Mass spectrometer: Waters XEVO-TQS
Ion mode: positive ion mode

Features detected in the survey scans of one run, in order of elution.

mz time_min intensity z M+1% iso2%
97.755 9.53 3.8e6 - - -
181.710 9.53 3.2e6 - - -
181.069 9.57 4.3e7 - - -
181.133 9.57 4.1e7 - - -
139.765 9.57 3.0e7 - - -
180.621 9.57 3.0e7 - - -
140.149 9.57 3.0e7 - - -
140.021 9.57 3.0e7 - - -
180.557 9.57 2.8e7 - - -
139.957 9.57 2.7e7 - - -
139.893 9.57 2.7e7 - - -
139.829 9.57 2.7e7 - - -
140.213 9.57 2.7e7 - - -
140.085 9.57 2.6e7 - - -
139.701 9.57 2.3e7 - - -
139.637 9.57 2.2e7 - - -
139.573 9.57 2.1e7 - - -
140.277 9.57 2.1e7 - - -
139.509 9.57 2.1e7 - - -
180.493 9.57 2.1e7 - - -
139.445 9.57 1.4e7 - - -
140.341 9.57 1.4e7 - - -
156.159 9.57 9.3e6 - - -
155.775 9.57 7.9e6 - - -
155.839 9.57 7.7e6 - - -
140.405 9.57 7.6e6 - - -
156.031 9.57 7.5e6 - - -
155.711 9.57 6.9e6 - - -
155.903 9.57 6.6e6 - - -
155.647 9.57 6.1e6 - - -
156.223 9.57 5.6e6 - - -
97.947 9.57 4.9e6 - - -
156.287 9.57 4.3e6 - - -
98.139 9.57 4.0e6 - - -
198.103 9.57 2.7e6 - - -
181.005 9.60 4.0e7 - - -
195.798 9.60 2.9e6 - - -
137.844 9.60 2.7e6 - - -
198.487 9.64 3.7e6 - - -
198.423 9.64 2.2e6 - - -
198.807 9.67 7.1e6 - - -
196.438 9.67 5.5e6 - - -
195.990 9.67 3.9e6 - - -
155.070 9.67 3.0e6 - - -
279.937 9.67 2.9e6 - - -
138.036 9.67 2.0e6 - - -
280.578 9.67 1.6e6 - - -
196.758 9.70 1.5e7 - - -
197.462 9.70 9.5e6 - - -
198.999 9.70 9.5e6 - - -
181.582 9.70 7.8e6 - - -
221.860 9.70 6.9e6 - - -
139.189 9.70 6.5e6 - - -
199.448 9.70 6.3e6 - - -
222.436 9.70 6.2e6 - - -
221.924 9.70 5.8e6 - - -
138.740 9.70 5.3e6 - - -
221.604 9.70 4.0e6 - - -
221.540 9.70 3.6e6 - - -
110.691 9.70 3.5e6 - - -
110.947 9.70 3.1e6 - - -
137.780 9.70 2.7e6 - - -
173.833 9.70 2.4e6 - - -
138.356 9.70 2.0e6 - - -
165.316 9.70 2.0e6 - - -
59.393 9.74 1.8e7 - - -
198.935 9.74 9.5e6 - - -
198.871 9.74 9.4e6 - - -
199.063 9.74 9.0e6 - - -
179.532 9.74 8.4e6 - - -
199.191 9.74 7.8e6 - - -
199.255 9.74 7.6e6 - - -
222.244 9.74 6.8e6 - - -
180.365 9.74 6.6e6 - - -
199.384 9.74 6.2e6 - - -
222.116 9.74 6.2e6 - - -
222.052 9.74 5.7e6 - - -
180.301 9.74 5.1e6 - - -
181.646 9.74 4.4e6 - - -
215.136 9.74 4.1e6 - - -
157.440 9.74 2.7e6 - - -
241.262 9.74 2.7e6 - - -
179.725 9.74 2.7e6 - - -
241.198 9.74 2.4e6 - - -
195.605 9.74 2.2e6 - - -
222.564 9.74 2.1e6 - - -
83.089 9.74 2.1e6 - - -
137.716 9.74 2.0e6 - - -
170.759 9.74 1.6e6 - - -
59.778 9.77 2.9e7 - - -
181.453 9.77 1.7e7 - - -
59.457 9.77 1.4e7 - - -
199.319 9.77 7.2e6 - - -
139.317 9.77 5.9e6 - - -
198.551 9.77 4.8e6 - - -
110.755 9.77 3.0e6 - - -
195.541 9.77 2.5e6 - - -
137.652 9.77 1.7e6 - - -
83.281 9.77 1.7e6 - - -
60.162 9.81 3.0e7 - - -
60.290 9.81 2.4e7 - - -
60.354 9.81 2.2e7 - - -
60.418 9.81 1.0e7 - - -
61.122 9.81 4.1e6 - - -
60.802 9.81 3.3e6 - - -
61.186 9.81 3.1e6 - - -
214.688 9.81 2.9e6 - - -
195.669 9.81 2.6e6 - - -
241.070 9.81 2.5e6 - - -
196.054 9.81 2.2e6 - - -
55.487 9.81 2.0e6 - - -
